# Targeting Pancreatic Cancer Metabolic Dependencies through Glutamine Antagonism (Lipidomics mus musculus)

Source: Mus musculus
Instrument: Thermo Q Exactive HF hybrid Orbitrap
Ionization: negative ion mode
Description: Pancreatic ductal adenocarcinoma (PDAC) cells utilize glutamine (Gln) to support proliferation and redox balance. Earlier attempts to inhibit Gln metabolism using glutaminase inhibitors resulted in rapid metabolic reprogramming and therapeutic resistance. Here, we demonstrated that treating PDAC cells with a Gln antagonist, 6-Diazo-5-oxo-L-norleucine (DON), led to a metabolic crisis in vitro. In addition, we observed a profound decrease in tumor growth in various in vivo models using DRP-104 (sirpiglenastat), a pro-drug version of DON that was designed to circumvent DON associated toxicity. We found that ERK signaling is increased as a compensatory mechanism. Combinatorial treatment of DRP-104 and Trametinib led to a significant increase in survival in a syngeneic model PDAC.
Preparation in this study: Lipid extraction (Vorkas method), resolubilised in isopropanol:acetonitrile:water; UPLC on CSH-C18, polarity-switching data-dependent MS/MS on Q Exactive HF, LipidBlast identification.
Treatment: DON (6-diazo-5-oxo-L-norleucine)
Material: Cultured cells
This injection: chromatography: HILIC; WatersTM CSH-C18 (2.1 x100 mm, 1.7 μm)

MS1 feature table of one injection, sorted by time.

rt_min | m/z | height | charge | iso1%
10.95 | 1093.5441 | 1.2e4 | 1 | 73
10.95 | 1027.4821 | 1.1e4 | 1 | 88
10.95 | 1001.5123 | 1.1e4 | 1 | 65
10.95 | 626.5004 | 1.1e4 | 1 | 57
10.95 | 1107.5590 | 1.0e4 | 1 | 67
10.95 | 1043.5395 | 1.0e4 | 1 | 60
10.95 | 886.0274 | 9.2e3 | 1 | 62
10.95 | 1125.5414 | 9.1e3 | 1 | 49
10.95 | 852.5772 | 8.3e3 | 1 | 54
10.95 | 1003.4817 | 8.0e3 | 1 | 86
10.95 | 612.4846 | 7.6e3 | - | -
10.95 | 1107.5154 | 7.4e3 | - | -
10.95 | 545.3851 | 7.1e3 | - | -
10.95 | 1110.4878 | 6.8e3 | - | -
10.95 | 1199.5463 | 6.2e3 | 1 | 68
10.95 | 860.5924 | 5.9e3 | 2 | 103
10.95 | 862.0085 | 5.7e3 | - | -
10.95 | 910.5697 | 5.6e3 | - | -
10.95 | 911.6169 | 5.3e3 | - | -
10.97 | 929.5374 | 2.1e4 | 1 | 52
10.97 | 871.5716 | 1.9e4 | 1 | 67
10.97 | 749.5821 | 1.8e4 | 1 | 40
10.97 | 981.5002 | 1.2e4 | 1 | 65
10.97 | 676.3925 | 8.1e3 | - | -
10.97 | 1019.5411 | 8.0e3 | 1 | 80
10.97 | 921.5091 | 7.8e3 | 1 | 54
10.97 | 1175.5469 | 7.3e3 | - | -
10.97 | 393.2951 | 7.0e3 | - | -
10.97 | 583.4692 | 6.5e3 | - | -
10.97 | 1213.5617 | 6.3e3 | - | -
10.97 | 833.5559 | 5.9e3 | - | -
10.97 | 1101.5436 | 5.8e3 | - | -
10.97 | 439.2835 | 5.5e3 | - | -
10.99 | 782.4963 | 4.6e4 | 1 | 41
10.99 | 800.5458 | 8.5e3 | 1 | 49
10.99 | 561.3035 | 7.5e3 | - | -
10.99 | 772.5505 | 5.8e3 | - | -
10.99 | 509.3522 | 5.6e3 | - | -
10.99 | 880.4644 | 5.4e3 | - | -
11.01 | 864.4997 | 1.7e4 | 1 | 55
11.01 | 857.5562 | 1.2e4 | 1 | 48
11.01 | 845.4918 | 9.1e3 | 1 | 35
11.01 | 896.5639 | 6.3e3 | - | -
11.01 | 850.4836 | 5.4e3 | - | -
11.03 | 721.5033 | 1.0e4 | - | -
11.03 | 946.5048 | 7.6e3 | 1 | 39
11.03 | 867.4727 | 7.1e3 | 1 | 45
11.03 | 840.4553 | 6.6e3 | - | -
11.03 | 858.4824 | 6.5e3 | - | -
11.03 | 818.4729 | 6.3e3 | - | -
11.05 | 788.5450 | 3.5e4 | 1 | 54
11.05 | 993.5700 | 9.5e3 | 1 | 69
11.05 | 774.5307 | 5.2e3 | 1 | 53
11.10 | 824.5826 | 2.3e4 | 1 | 46
11.10 | 746.5144 | 6.3e3 | - | -
11.12 | 808.5123 | 3.0e4 | 1 | 51
11.12 | 890.5155 | 1.0e4 | 1 | 49
11.14 | 762.5076 | 1.8e4 | 1 | 57
11.14 | 871.5080 | 5.5e3 | 1 | 53
11.19 | 694.4826 | 8.4e3 | 1 | 65
11.19 | 613.4803 | 5.6e3 | - | -
11.23 | 829.5229 | 2.0e4 | - | -
11.23 | 893.4909 | 6.2e3 | - | -
11.23 | 805.4779 | 6.0e3 | - | -
11.23 | 911.5262 | 5.9e3 | 1 | 57
11.25 | 832.5145 | 1.2e4 | 1 | 56
11.25 | 712.4932 | 9.9e3 | 1 | 53
11.25 | 866.4711 | 5.3e3 | - | -
11.29 | 826.5615 | 6.6e3 | 1 | 48
11.29 | 760.5506 | 5.6e3 | - | -
11.32 | 864.5773 | 4.8e4 | 1 | 56
11.32 | 840.5768 | 4.4e4 | 1 | 53
11.32 | 922.5802 | 5.3e3 | - | -
11.34 | 746.5345 | 1.4e4 | - | -
11.34 | 858.5279 | 9.7e3 | 1 | 49
11.34 | 850.5591 | 5.7e3 | - | -
11.36 | 814.5611 | 4.6e4 | 1 | 39
11.36 | 822.5657 | 2.3e4 | 1 | 44
11.38 | 799.5277 | 4.3e4 | 1 | 43
11.38 | 993.5756 | 3.4e4 | 1 | 48
11.38 | 815.5528 | 2.4e4 | 1 | 63
11.38 | 903.5136 | 1.7e4 | - | -
11.38 | 914.5475 | 1.7e4 | - | -
11.38 | 761.9588 | 1.7e4 | 1 | 38
11.38 | 904.5191 | 1.6e4 | 1 | 44
11.38 | 887.5292 | 1.6e4 | 1 | 56
11.38 | 805.5245 | 1.6e4 | 1 | 45
11.38 | 587.5080 | 1.4e4 | 1 | 37
11.38 | 832.5451 | 1.2e4 | 1 | 43
11.38 | 987.5584 | 1.2e4 | 1 | 73
11.38 | 1464.1488 | 1.2e4 | 1 | 84
11.38 | 760.5840 | 1.1e4 | - | -
11.38 | 830.5258 | 1.0e4 | 1 | 31
11.38 | 795.4959 | 9.9e3 | - | -
11.38 | 1075.5786 | 8.8e3 | 1 | 79
11.38 | 983.5463 | 8.5e3 | 1 | 48
11.38 | 698.4745 | 7.7e3 | - | -
11.38 | 1047.5478 | 6.9e3 | 1 | 63
11.38 | 985.5180 | 6.7e3 | 1 | 91
11.38 | 927.5460 | 6.0e3 | - | -
11.38 | 797.4934 | 5.9e3 | - | -
11.38 | 1069.5615 | 5.7e3 | 1 | 65
11.38 | 882.5478 | 5.3e3 | 1 | 69
11.38 | 877.5003 | 5.2e3 | - | -
11.40 | 819.5407 | 5.1e4 | 1 | 44
11.40 | 897.5568 | 4.7e4 | 1 | 51
11.40 | 887.5666 | 4.5e4 | 1 | 54
11.40 | 846.5599 | 3.9e4 | 1 | 52
11.40 | 979.5599 | 3.0e4 | 1 | 51
11.40 | 508.3493 | 2.5e4 | - | -
11.40 | 821.5105 | 2.4e4 | - | -
11.40 | 928.5637 | 2.0e4 | 1 | 51
11.40 | 901.5439 | 2.0e4 | 1 | 43
11.40 | 1007.5914 | 1.9e4 | 1 | 51
11.40 | 775.5694 | 1.5e4 | - | -
11.40 | 761.2136 | 1.5e4 | 1 | 55
11.40 | 919.5713 | 1.5e4 | 1 | 46
11.40 | 440.2835 | 1.4e4 | - | -
11.40 | 969.5311 | 1.3e4 | 1 | 47
11.40 | 468.3147 | 1.2e4 | - | -
11.40 | 1061.5627 | 1.1e4 | 1 | 56
11.40 | 1001.5743 | 1.0e4 | - | -
11.40 | 905.5557 | 1.0e4 | - | -
11.40 | 828.5767 | 9.4e3 | - | -
11.40 | 845.5639 | 9.2e3 | - | -
11.40 | 965.5447 | 8.9e3 | - | -
11.40 | 973.5432 | 8.9e3 | - | -
11.40 | 884.5057 | 8.5e3 | 1 | 32
11.40 | 1010.5662 | 6.8e3 | 1 | 55
11.40 | 783.5637 | 6.7e3 | - | -
11.40 | 777.5764 | 6.7e3 | - | -
11.40 | 857.4875 | 6.4e3 | - | -
11.40 | 889.4987 | 6.3e3 | - | -
11.40 | 483.3273 | 6.0e3 | - | -
11.40 | 734.5352 | 6.0e3 | - | -
11.40 | 1143.5655 | 5.7e3 | - | -
11.40 | 957.8013 | 5.7e3 | 1 | 74
11.40 | 631.4712 | 5.6e3 | - | -
11.42 | 822.5150 | 2.3e4 | 1 | 50
11.42 | 879.4696 | 7.3e3 | - | -
11.44 | 422.9319 | 4.1e4 | - | -
11.44 | 451.8433 | 3.2e4 | - | -
11.44 | 637.8970 | 1.4e4 | - | -
11.46 | 748.5510 | 1.3e4 | - | -
11.46 | 630.3691 | 5.3e3 | - | -
11.46 | 946.5284 | 5.1e3 | - | -
11.49 | 447.0641 | 7.8e3 | - | -
11.49 | 351.1449 | 5.9e3 | - | -
11.51 | 449.3125 | 4.2e4 | 1 | 21
11.51 | 943.5539 | 2.1e4 | 1 | 48
11.51 | 672.4162 | 1.4e4 | 1 | 47
11.51 | 1025.5571 | 8.0e3 | 1 | 50
11.51 | 619.4619 | 6.6e3 | 1 | 49
11.51 | 539.3380 | 6.3e3 | - | -
11.51 | 494.9698 | 6.2e3 | - | -
11.51 | 424.9523 | 5.6e3 | - | -
11.51 | 394.9659 | 5.2e3 | - | -
11.51 | 351.0838 | 5.2e3 | - | -
11.51 | 514.9419 | 5.2e3 | - | -
11.53 | 352.2130 | 4.5e4 | 1 | 28
11.53 | 373.0105 | 3.5e4 | 1 | 10
11.53 | 419.3200 | 2.9e4 | 1 | 23
11.53 | 366.9934 | 2.4e4 | - | -
11.53 | 445.3539 | 2.3e4 | 1 | 27
11.53 | 434.9809 | 2.1e4 | - | -
11.53 | 641.4462 | 2.1e4 | 1 | 30
11.53 | 419.2393 | 1.9e4 | 1 | 27
11.53 | 381.0093 | 1.8e4 | - | -
11.53 | 455.2505 | 1.5e4 | - | -
11.53 | 373.0451 | 1.2e4 | - | -
11.53 | 350.9357 | 1.2e4 | - | -
11.53 | 463.0125 | 1.0e4 | - | -
11.53 | 469.2659 | 1.0e4 | - | -
11.53 | 782.4962 | 9.9e3 | 1 | 46
11.53 | 432.9389 | 9.6e3 | - | -
11.53 | 516.9840 | 9.3e3 | - | -
11.53 | 351.1814 | 9.3e3 | - | -
11.53 | 408.9819 | 9.1e3 | - | -
11.53 | 855.5380 | 8.4e3 | 1 | 52
11.53 | 421.2991 | 7.8e3 | - | -
11.53 | 412.2167 | 7.6e3 | - | -
11.53 | 849.5522 | 7.4e3 | - | -
11.53 | 407.2836 | 7.3e3 | - | -
11.53 | 476.9694 | 7.3e3 | - | -
11.53 | 700.4932 | 6.8e3 | - | -
11.53 | 358.9459 | 6.7e3 | - | -
11.53 | 490.9851 | 6.6e3 | - | -
11.53 | 426.9332 | 6.4e3 | - | -
11.53 | 405.3037 | 6.2e3 | - | -
11.53 | 413.0032 | 6.0e3 | - | -
11.53 | 374.9921 | 5.9e3 | - | -
11.53 | 410.1620 | 5.8e3 | - | -
11.53 | 529.2734 | 5.7e3 | - | -
11.53 | 720.4977 | 5.7e3 | - | -
11.53 | 586.3274 | 5.5e3 | - | -
11.53 | 544.3132 | 5.4e3 | - | -
11.55 | 846.5484 | 5.6e4 | 1 | 53
11.55 | 740.5016 | 4.3e4 | 1 | 42
11.55 | 832.5334 | 4.1e4 | 1 | 41
11.55 | 358.1513 | 3.4e4 | 1 | 11
11.55 | 472.2404 | 2.7e4 | 1 | 22
11.55 | 767.5200 | 2.5e4 | 1 | 50
11.55 | 445.2217 | 2.5e4 | 1 | 18
11.55 | 448.9968 | 2.3e4 | 1 | 15
11.55 | 455.0138 | 2.3e4 | - | -
11.55 | 394.1482 | 2.1e4 | 1 | 24
11.55 | 409.2448 | 1.9e4 | - | -
11.55 | 364.9513 | 1.8e4 | 1 | 19
11.55 | 387.0264 | 1.7e4 | - | -
11.55 | 447.2705 | 1.6e4 | 1 | 20
11.55 | 928.5523 | 1.6e4 | 1 | 44
11.55 | 494.2218 | 1.4e4 | - | -
11.55 | 523.0010 | 1.4e4 | - | -
11.55 | 352.9778 | 1.4e4 | - | -
11.55 | 615.5393 | 1.3e4 | 1 | 29
11.55 | 403.3068 | 1.2e4 | - | -
11.55 | 362.9819 | 1.0e4 | - | -
11.55 | 996.5401 | 9.8e3 | - | -
11.55 | 393.2936 | 9.8e3 | - | -
11.55 | 561.3038 | 9.5e3 | - | -
11.55 | 695.3128 | 9.3e3 | 1 | 44
11.55 | 920.6325 | 9.1e3 | 1 | 48
11.55 | 521.2756 | 9.0e3 | - | -
11.55 | 900.5216 | 8.7e3 | - | -
11.55 | 690.5086 | 8.5e3 | - | -
11.55 | 577.4148 | 8.5e3 | 1 | 42
11.55 | 358.9344 | 8.5e3 | - | -
11.55 | 495.2254 | 8.5e3 | - | -
11.55 | 378.1536 | 8.0e3 | - | -
11.55 | 906.4785 | 7.9e3 | 1 | 69
11.55 | 823.5079 | 7.3e3 | 1 | 78
11.55 | 371.0659 | 7.3e3 | - | -
11.55 | 370.1695 | 7.1e3 | - | -
11.55 | 530.9997 | 7.0e3 | - | -
11.55 | 395.1946 | 6.9e3 | - | -
11.55 | 430.9692 | 6.7e3 | - | -
11.55 | 498.3079 | 6.6e3 | - | -
11.55 | 772.5510 | 6.4e3 | - | -
11.55 | 502.9688 | 6.4e3 | - | -
11.55 | 469.0293 | 6.2e3 | - | -
11.55 | 389.2912 | 6.2e3 | - | -
11.55 | 537.0168 | 6.1e3 | - | -
11.55 | 418.9233 | 6.1e3 | - | -
11.55 | 482.9863 | 6.0e3 | - | -
11.55 | 508.9360 | 5.9e3 | - | -
11.55 | 497.0020 | 5.7e3 | - | -
11.55 | 598.9875 | 5.6e3 | - | -
11.55 | 446.9546 | 5.5e3 | - | -
11.55 | 383.1748 | 5.4e3 | - | -
11.55 | 426.9217 | 5.1e3 | - | -
11.55 | 498.9571 | 5.1e3 | - | -
11.57 | 914.5365 | 2.4e4 | 1 | 41
11.57 | 417.3223 | 1.4e4 | 1 | 22
11.57 | 849.5243 | 1.1e4 | 1 | 47
11.57 | 802.4916 | 1.1e4 | 1 | 47
11.57 | 612.3949 | 9.6e3 | 1 | 45
11.57 | 658.4004 | 7.4e3 | 1 | 48
11.57 | 825.4792 | 7.2e3 | - | -
11.57 | 739.4437 | 6.1e3 | - | -
11.57 | 982.5250 | 6.0e3 | - | -
11.57 | 533.4064 | 5.9e3 | - | -
11.57 | 390.0010 | 5.6e3 | - | -
11.59 | 681.4874 | 5.3e3 | - | -
11.59 | 818.5172 | 5.3e3 | - | -
11.61 | 955.5544 | 1.5e4 | 1 | 43
11.61 | 416.9536 | 7.2e3 | - | -
11.64 | 890.5934 | 3.5e4 | 1 | 52
11.64 | 1037.5578 | 5.2e3 | - | -
11.68 | 840.5773 | 2.7e4 | 1 | 51
11.68 | 696.4984 | 2.1e4 | 1 | 42
11.68 | 845.5564 | 2.1e4 | 1 | 47
11.68 | 750.5093 | 5.7e3 | 1 | 56
11.72 | 946.6457 | 6.7e3 | - | -
11.72 | 895.5718 | 5.9e3 | 1 | 67
11.74 | 782.6392 | 1.6e4 | 1 | 56
11.74 | 878.6581 | 1.1e4 | 1 | 53
11.74 | 864.6422 | 9.6e3 | 1 | 57
11.74 | 799.6291 | 6.5e3 | 1 | 51
11.74 | 707.5031 | 5.6e3 | - | -
11.77 | 795.6485 | 6.6e3 | - | -
11.77 | 772.6104 | 6.2e3 | 1 | 40
11.81 | 786.5303 | 3.0e4 | - | -
11.83 | 736.5510 | 2.2e4 | 1 | 44
11.83 | 734.5354 | 7.0e3 | 1 | 51
11.88 | 810.5659 | 1.2e4 | 1 | 46
11.88 | 897.5873 | 1.1e4 | 1 | 49
11.88 | 906.5850 | 6.0e3 | - | -
11.88 | 672.4982 | 5.3e3 | 1 | 38
11.90 | 787.5981 | 1.7e4 | 1 | 53
11.90 | 953.5747 | 6.9e3 | - | -
11.90 | 892.5695 | 5.4e3 | - | -
11.92 | 659.5137 | 1.3e4 | 1 | 61
11.92 | 957.5434 | 1.1e4 | 1 | 49
11.92 | 1104.5571 | 7.8e3 | 1 | 53
11.92 | 812.5450 | 7.5e3 | 1 | 59
11.92 | 806.5563 | 5.5e3 | - | -
11.94 | 848.5198 | 3.7e4 | 1 | 45
11.94 | 926.5364 | 3.1e4 | 1 | 49
11.94 | 851.4940 | 1.7e4 | 1 | 41
11.94 | 930.5225 | 1.3e4 | 1 | 54
11.94 | 790.9629 | 1.0e4 | 1 | 38
11.94 | 834.5044 | 1.0e4 | 1 | 42
11.94 | 1090.5418 | 9.3e3 | 1 | 50
11.94 | 932.4928 | 9.3e3 | - | -
11.94 | 828.5770 | 8.6e3 | 1 | 66
11.94 | 1025.5305 | 8.5e3 | 1 | 34
11.94 | 850.4904 | 8.4e3 | - | -
11.94 | 393.2955 | 7.8e3 | - | -
11.94 | 727.4541 | 7.3e3 | - | -
11.94 | 1016.5373 | 7.0e3 | 1 | 50
11.94 | 913.4854 | 6.5e3 | - | -
11.96 | 954.5669 | 3.6e4 | 1 | 49
11.96 | 828.5069 | 3.5e4 | 1 | 43
11.96 | 875.5392 | 2.8e4 | 1 | 45
11.96 | 716.5242 | 2.6e4 | 1 | 49
11.96 | 1022.5547 | 2.5e4 | 1 | 52
11.96 | 844.5327 | 2.4e4 | 1 | 47
11.96 | 1008.5392 | 1.8e4 | 1 | 56
11.96 | 916.5078 | 1.2e4 | 1 | 49
11.96 | 948.5504 | 1.1e4 | 1 | 50
11.96 | 943.5263 | 1.0e4 | 1 | 51
11.96 | 933.4971 | 9.3e3 | - | -
11.96 | 1036.5705 | 9.1e3 | 1 | 52
11.96 | 886.4663 | 9.0e3 | - | -
11.96 | 861.5243 | 8.6e3 | 1 | 56
11.96 | 789.5615 | 8.2e3 | - | -
11.96 | 878.5136 | 7.8e3 | - | -
11.96 | 934.5347 | 7.0e3 | 1 | 40
11.96 | 998.5103 | 6.6e3 | 1 | 57
11.96 | 1076.5259 | 6.2e3 | 1 | 57
11.96 | 919.4813 | 6.0e3 | - | -
11.96 | 986.7801 | 5.8e3 | 1 | 68
11.96 | 360.9766 | 5.4e3 | - | -
11.96 | 1012.5241 | 5.3e3 | - | -
11.96 | 994.5238 | 5.3e3 | 1 | 60
11.96 | 1015.4999 | 5.3e3 | 1 | 53
11.98 | 722.5139 | 1.4e4 | 1 | 56
11.98 | 790.1694 | 9.2e3 | 1 | 50
11.98 | 824.4754 | 6.3e3 | 1 | 78
11.98 | 908.4478 | 6.2e3 | 1 | 70
12.00 | 539.8593 | 2.3e4 | - | -
12.00 | 551.8798 | 1.4e4 | - | -
12.05 | 760.5507 | 9.2e3 | 1 | 41
12.07 | 774.5664 | 4.5e4 | 1 | 50
12.07 | 762.5089 | 3.4e4 | 1 | 43
12.07 | 738.5088 | 7.9e3 | 1 | 47
12.13 | 850.5974 | 5.0e4 | 1 | 52
12.13 | 836.5817 | 7.7e3 | 1 | 55
12.16 | 568.4949 | 5.7e4 | 1 | 41
12.16 | 969.5696 | 4.3e4 | 1 | 50
12.16 | 554.4790 | 2.7e4 | 1 | 48
12.16 | 911.5663 | 2.7e4 | 1 | 51
12.16 | 922.5803 | 1.9e4 | 1 | 58
12.16 | 508.4732 | 1.5e4 | - | -
12.16 | 1051.5731 | 1.4e4 | 1 | 44
12.16 | 843.5524 | 8.7e3 | - | -
12.16 | 972.5438 | 8.0e3 | - | -
12.16 | 668.4571 | 7.5e3 | 1 | 37
12.16 | 592.5063 | 5.8e3 | - | -
12.16 | 1004.5836 | 5.7e3 | 1 | 48
12.18 | 826.5614 | 3.0e4 | 1 | 50
12.18 | 775.5501 | 1.8e4 | - | -
12.18 | 908.5644 | 1.5e4 | 1 | 47
12.18 | 945.5246 | 9.9e3 | 1 | 61
12.18 | 931.5535 | 8.8e3 | 1 | 46
12.18 | 990.5675 | 7.2e3 | 1 | 60
12.18 | 1037.5571 | 6.1e3 | 1 | 55
12.18 | 955.5521 | 5.9e3 | - | -
12.20 | 744.5192 | 1.1e4 | 1 | 52
12.22 | 800.5818 | 1.4e4 | - | -
12.24 | 802.5022 | 1.2e4 | 1 | 58
12.26 | 778.5513 | 5.8e3 | - | -
12.29 | 762.5662 | 4.0e4 | 1 | 46
12.29 | 824.6023 | 3.2e4 | 1 | 51
12.29 | 875.5660 | 1.6e4 | 1 | 55
12.29 | 1062.5862 | 7.1e3 | 1 | 89
12.29 | 753.4693 | 5.3e3 | - | -
12.31 | 792.5326 | 5.4e4 | 1 | 68
12.31 | 819.5511 | 5.3e4 | 1 | 50
12.31 | 966.5672 | 4.6e4 | 1 | 62
12.31 | 874.5352 | 2.8e4 | 1 | 67
12.31 | 901.5549 | 2.7e4 | 1 | 46
12.31 | 870.5485 | 1.9e4 | 1 | 50
12.31 | 801.5659 | 1.8e4 | - | -
12.31 | 1048.5703 | 1.8e4 | 1 | 46
12.31 | 956.5385 | 1.1e4 | - | -
12.31 | 942.5229 | 1.0e4 | 1 | 64
12.31 | 983.5588 | 9.9e3 | 1 | 51
12.31 | 801.5857 | 8.7e3 | - | -
12.31 | 816.9897 | 8.0e3 | 1 | 49
12.31 | 900.5593 | 7.3e3 | - | -
12.31 | 815.5782 | 5.7e3 | - | -
12.31 | 961.4835 | 5.5e3 | 1 | 66
12.31 | 887.5398 | 5.2e3 | 1 | 75
12.33 | 980.5830 | 3.1e4 | 1 | 49
12.33 | 854.5224 | 2.4e4 | 1 | 54
12.33 | 952.5518 | 2.1e4 | 1 | 59
12.33 | 742.5399 | 1.9e4 | 1 | 69
12.33 | 1034.5546 | 1.4e4 | 1 | 52
12.33 | 877.5094 | 1.4e4 | 1 | 51
